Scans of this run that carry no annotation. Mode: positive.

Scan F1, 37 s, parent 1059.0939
peaks = {54.0356: 6, 96.9206: 8, 103.0545: 6, 104.9081: 6, 121.0645: 45, 121.0862: 7, 122.0706: 5, 135.0072: 6, 138.0909: 100, 139.0954: 10, 141.1053: 7, 881.3284: 8, 922.0046: 21, 923.0240: 12}

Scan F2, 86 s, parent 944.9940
peaks = {148.9615: 46, 195.0386: 55, 420.6561: 40, 551.2280: 45, 596.7095: 38, 608.3714: 56, 611.0809: 52, 640.2209: 66, 699.8900: 44, 706.7750: 43, 710.2355: 46, 753.9965: 46, 765.0243: 60, 944.9820: 100}

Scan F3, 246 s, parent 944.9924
peaks = {146.9980: 42, 162.0497: 42, 230.0915: 38, 295.1036: 32, 363.2106: 33, 581.0517: 32, 584.7327: 34, 601.6582: 45, 792.7903: 34, 794.6272: 34, 796.5784: 35, 804.4185: 37, 938.4285: 38, 944.9804: 100}

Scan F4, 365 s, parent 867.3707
peaks = {280.9790: 6, 337.0625: 8, 360.8242: 8, 398.8133: 7, 415.2043: 7, 437.1859: 10, 438.1830: 7, 440.7125: 7, 452.8722: 7, 453.1677: 100, 453.7822: 7, 454.1699: 25, 455.1702: 12, 456.1591: 6}

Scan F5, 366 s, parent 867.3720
peaks = {175.1237: 4, 223.0601: 3, 257.1013: 3, 414.8585: 3, 427.3199: 3, 437.1913: 5, 437.2389: 3, 453.0774: 3, 453.1675: 100, 454.1697: 27, 455.1691: 12, 456.1642: 5, 469.1931: 4, 808.9354: 3}

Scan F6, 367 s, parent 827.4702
peaks = {124.1281: 16, 184.0703: 14, 188.1082: 13, 210.1479: 16, 229.1548: 19, 282.1364: 13, 345.0137: 14, 377.1547: 16, 437.1936: 100, 438.1935: 60, 439.1866: 22, 486.1625: 14, 627.0065: 14, 684.9774: 16}

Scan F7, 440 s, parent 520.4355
peaks = {99.0450: 6, 135.1158: 5, 166.0546: 6, 172.1446: 6, 177.1278: 6, 184.0726: 41, 215.1481: 5, 242.2842: 100, 243.2862: 33, 244.2908: 6, 266.8821: 7, 301.1426: 6, 320.1598: 6, 402.9723: 5}

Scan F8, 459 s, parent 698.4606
peaks = {184.0730: 100, 184.1015: 13, 185.0715: 20, 222.0908: 10, 255.2082: 11, 260.8183: 13, 284.0193: 10, 293.8790: 10, 296.1187: 10, 341.1235: 16, 496.4152: 12, 527.2903: 17, 569.3126: 10, 665.4424: 10}

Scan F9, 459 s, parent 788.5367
peaks = {86.0988: 13, 87.0429: 24, 117.0885: 10, 135.0072: 18, 184.0735: 100, 185.0690: 12, 186.0717: 10, 210.1364: 10, 261.1615: 10, 264.2647: 13, 304.8239: 10, 436.7776: 10, 603.5477: 11, 786.5953: 17}

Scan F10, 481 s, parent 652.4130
peaks = {120.1102: 17, 125.0954: 16, 129.1012: 13, 171.1030: 16, 184.0746: 18, 190.1172: 17, 266.2717: 13, 267.0085: 16, 267.2759: 18, 511.4003: 100, 512.4063: 42, 513.4093: 14, 528.9571: 14, 539.2198: 16}

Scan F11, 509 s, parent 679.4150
peaks = {184.0754: 23, 226.9543: 12, 267.1647: 10, 272.2509: 11, 348.2482: 11, 349.0276: 11, 353.2672: 31, 416.1225: 15, 474.2487: 10, 540.9990: 12, 551.3260: 13, 607.3891: 12, 663.4610: 13, 679.4153: 100}

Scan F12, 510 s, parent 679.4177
peaks = {184.0740: 20, 267.1258: 9, 280.3295: 6, 323.1474: 8, 323.1888: 10, 324.1857: 9, 353.2576: 12, 360.2201: 7, 403.2078: 8, 551.3220: 11, 613.2897: 6, 663.5208: 7, 677.6199: 6, 679.4178: 100}

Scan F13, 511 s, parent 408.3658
peaks = {104.9692: 52, 109.1007: 52, 149.0975: 55, 152.9376: 57, 168.0329: 52, 177.1093: 76, 182.0886: 55, 182.1096: 53, 182.1338: 72, 195.1005: 100, 203.1725: 61, 251.0854: 57, 327.0829: 50, 392.2544: 52}

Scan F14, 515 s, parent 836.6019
peaks = {141.0652: 8, 144.0676: 9, 184.0735: 100, 209.1751: 9, 265.1541: 8, 337.9389: 9, 523.5267: 9, 570.2684: 9, 617.5107: 10, 776.5149: 12, 777.5565: 9, 782.5546: 14, 834.6080: 10, 836.6039: 11}

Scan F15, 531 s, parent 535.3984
peaks = {124.0794: 10, 125.1334: 8, 133.0844: 17, 139.1545: 11, 144.0819: 9, 148.0846: 9, 283.2656: 11, 285.0017: 9, 309.2740: 9, 366.3752: 15, 369.3509: 8, 397.3681: 100, 398.3816: 9, 533.4200: 12}

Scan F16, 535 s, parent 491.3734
peaks = {81.0205: 7, 102.0685: 7, 123.1158: 7, 133.0845: 9, 211.2039: 7, 249.1349: 7, 252.0519: 7, 283.2607: 7, 291.1760: 7, 313.1829: 7, 363.1751: 11, 363.2333: 8, 419.2394: 11, 489.3117: 100}

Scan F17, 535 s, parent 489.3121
peaks = {98.0662: 9, 111.0444: 9, 199.0468: 9, 201.0469: 23, 201.0671: 11, 248.1788: 11, 251.0450: 9, 288.2021: 10, 301.2141: 9, 307.1104: 14, 363.1717: 28, 371.1639: 9, 435.2708: 9, 489.3126: 100}

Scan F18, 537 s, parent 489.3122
peaks = {77.0654: 13, 89.0378: 18, 129.0912: 14, 137.1288: 15, 147.1161: 17, 163.1218: 16, 199.0556: 14, 201.0566: 17, 251.0450: 21, 267.1907: 15, 307.1093: 18, 326.2098: 14, 363.1733: 31, 489.3101: 100}

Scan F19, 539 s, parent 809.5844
peaks = {125.0022: 10, 184.0730: 100, 185.0778: 13, 371.3745: 9, 603.5471: 17, 625.5178: 17, 626.5468: 14, 629.4698: 10, 630.4795: 11, 631.5040: 8, 713.5609: 9, 749.5042: 16, 753.4570: 17, 809.5809: 19}

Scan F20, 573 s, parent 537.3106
peaks = {151.1483: 16, 177.1252: 15, 193.0864: 16, 242.2831: 19, 252.2698: 16, 264.2672: 27, 282.2766: 59, 283.2844: 22, 284.2911: 34, 299.3001: 15, 311.3014: 26, 333.2812: 15, 403.7229: 16, 537.3083: 100}

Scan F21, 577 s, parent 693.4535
peaks = {87.0469: 17, 117.0955: 11, 123.0498: 15, 211.0956: 27, 329.2375: 21, 367.3180: 13, 409.2461: 14, 483.3592: 18, 505.3528: 22, 689.6315: 13, 690.7852: 15, 691.4414: 20, 691.5125: 76, 693.4550: 100}

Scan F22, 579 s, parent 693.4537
peaks = {81.0689: 10, 95.0873: 11, 155.0184: 11, 171.0997: 10, 189.1158: 10, 203.1757: 11, 264.3071: 12, 286.1981: 11, 409.3347: 11, 427.3164: 10, 505.3439: 21, 662.2731: 11, 691.5130: 38, 693.4584: 100}

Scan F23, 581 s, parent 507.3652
peaks = {82.9447: 15, 89.0643: 18, 95.0892: 20, 146.1079: 16, 147.0176: 17, 152.0394: 15, 177.1123: 32, 195.0972: 26, 254.2442: 18, 254.2696: 16, 329.2606: 16, 463.3500: 23, 505.3985: 16, 507.3645: 100}

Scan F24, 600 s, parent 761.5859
peaks = {104.1067: 4, 124.9984: 4, 128.1107: 4, 135.0789: 4, 137.1011: 4, 184.0742: 100, 185.0764: 11, 577.5194: 6, 618.5615: 5, 619.5273: 7, 621.4842: 4, 623.5017: 9, 624.5081: 5, 761.5941: 6}

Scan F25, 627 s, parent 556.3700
peaks = {86.0953: 95, 88.0503: 77, 117.0885: 74, 133.0848: 96, 150.1165: 78, 151.0948: 93, 166.1062: 78, 170.0699: 77, 191.9366: 100, 200.1609: 79, 233.0746: 86, 311.2914: 82, 408.4866: 81, 427.2178: 78}

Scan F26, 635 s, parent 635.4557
peaks = {87.0455: 21, 101.0694: 21, 264.2668: 100, 265.2706: 34, 282.2771: 36, 283.2933: 27, 284.3046: 21, 295.1724: 22, 393.2479: 21, 589.6133: 27, 603.4892: 21, 615.6705: 21, 618.6191: 44, 633.4600: 24}

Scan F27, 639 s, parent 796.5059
peaks = {87.0468: 16, 184.0735: 11, 198.9798: 14, 203.1191: 11, 260.1666: 15, 351.9424: 12, 417.4017: 11, 658.5870: 11, 667.4717: 13, 725.5611: 20, 726.5502: 19, 738.5477: 100, 739.5601: 27, 796.5145: 15}

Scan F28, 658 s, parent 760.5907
peaks = {96.0843: 13, 99.0828: 14, 118.0952: 14, 184.0716: 100, 196.1287: 12, 226.9413: 14, 407.3061: 16, 483.3969: 13, 507.3620: 14, 516.3521: 14, 588.5334: 14, 599.5076: 17, 618.5605: 13, 621.4926: 15}

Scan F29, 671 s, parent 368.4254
peaks = {110.0579: 7, 121.0993: 7, 126.0780: 8, 137.1336: 6, 145.1002: 9, 199.0035: 6, 231.0696: 9, 312.3264: 7, 316.8747: 9, 324.3235: 17, 341.3680: 6, 346.7476: 8, 354.3736: 6, 368.4246: 100}

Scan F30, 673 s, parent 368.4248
peaks = {93.0684: 7, 147.0848: 6, 177.1066: 6, 183.1143: 8, 196.0143: 6, 221.1877: 5, 225.0924: 7, 239.0880: 6, 269.1993: 7, 298.3154: 6, 309.1411: 7, 324.3282: 14, 325.3165: 5, 368.4222: 100}

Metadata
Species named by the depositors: Homo sapiens
MS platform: maXis
Preparation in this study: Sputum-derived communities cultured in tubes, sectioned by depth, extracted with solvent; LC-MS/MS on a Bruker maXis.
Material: sputum culture section
Treatment: untreated
Study: 3D WinCF Tubes
